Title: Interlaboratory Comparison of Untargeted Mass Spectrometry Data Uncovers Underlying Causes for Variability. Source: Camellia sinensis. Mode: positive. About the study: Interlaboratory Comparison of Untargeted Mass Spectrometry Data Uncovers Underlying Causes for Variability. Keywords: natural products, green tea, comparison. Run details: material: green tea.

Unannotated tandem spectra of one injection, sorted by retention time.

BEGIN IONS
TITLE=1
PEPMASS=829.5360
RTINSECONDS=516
184.0733 999
185.0742 103
313.2845 87
339.1943 99
411.2514 201
441.2989 112
507.4029 118
535.2922 89
573.4846 192
589.4718 94
810.5004 98
812.5319 189
813.5560 159
814.5640 147
END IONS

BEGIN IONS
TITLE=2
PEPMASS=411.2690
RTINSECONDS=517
95.0863 13
111.0428 16
112.0751 108
112.0859 23
113.0785 12
114.0930 50
125.0032 11
147.1200 13
157.0889 12
167.0290 17
184.0707 12
369.1175 11
369.1815 24
371.1622 999
372.1671 212
373.1621 94
381.1615 13
END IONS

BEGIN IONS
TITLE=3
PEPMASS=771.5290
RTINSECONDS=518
184.0727 74
335.2582 12
517.3963 24
591.4407 72
592.4429 24
595.4679 15
607.4261 13
609.4504 999
610.4531 383
611.4585 104
612.4634 17
717.4689 13
735.4768 19
753.4883 36
754.5002 11
754.5562 10
756.5660 10
END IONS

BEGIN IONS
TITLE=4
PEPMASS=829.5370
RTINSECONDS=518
184.0731 999
535.2892 386
573.4870 270
END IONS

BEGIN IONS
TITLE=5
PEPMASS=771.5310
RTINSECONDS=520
184.0737 29
501.3601 11
517.4041 29
518.4059 13
527.3751 10
535.4146 13
539.3699 12
591.4416 56
592.4435 26
607.4382 16
609.4517 999
610.4542 421
611.4576 112
612.4562 18
621.4573 10
717.4670 13
735.4841 22
753.4917 40
754.4952 18
754.5366 11
END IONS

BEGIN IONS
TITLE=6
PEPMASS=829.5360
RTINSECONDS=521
184.0733 999
535.2880 402
END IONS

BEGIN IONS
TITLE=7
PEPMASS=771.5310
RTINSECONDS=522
184.0724 40
501.3555 13
517.4014 33
535.4122 18
591.4382 57
592.4440 29
595.4722 15
607.4452 13
608.4418 13
609.4505 999
610.4537 464
611.4576 122
612.4584 16
621.4478 13
699.4636 11
717.4697 20
735.4834 24
736.4862 16
753.4960 44
754.4880 11
754.5278 24
755.5330 10
END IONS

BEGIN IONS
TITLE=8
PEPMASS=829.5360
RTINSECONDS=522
184.0734 999
535.2833 364
812.5407 402
END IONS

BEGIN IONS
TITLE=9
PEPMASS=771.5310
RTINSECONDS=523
184.0736 44
371.1636 11
425.2142 20
517.4013 29
518.4050 11
535.4207 16
539.3711 11
591.4405 69
592.4426 22
593.4501 12
607.4324 21
608.4386 10
609.4519 999
610.4543 455
611.4582 115
612.4629 20
717.4708 16
735.4822 23
736.4825 12
753.4925 42
754.4917 15
754.5419 25
755.5397 16
END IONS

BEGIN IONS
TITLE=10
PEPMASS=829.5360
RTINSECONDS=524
184.0745 299
425.2146 999
426.2182 989
427.2204 272
535.2800 40
794.5253 54
812.5381 87
813.5378 45
END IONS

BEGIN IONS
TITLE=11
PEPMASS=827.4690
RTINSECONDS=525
365.1931 10
425.2148 999
425.2748 31
426.2180 224
427.2201 39
END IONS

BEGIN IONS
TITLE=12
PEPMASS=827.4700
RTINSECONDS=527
184.0739 29
365.1933 11
425.2149 999
425.2731 15
426.2171 235
427.2203 38
812.5414 11
END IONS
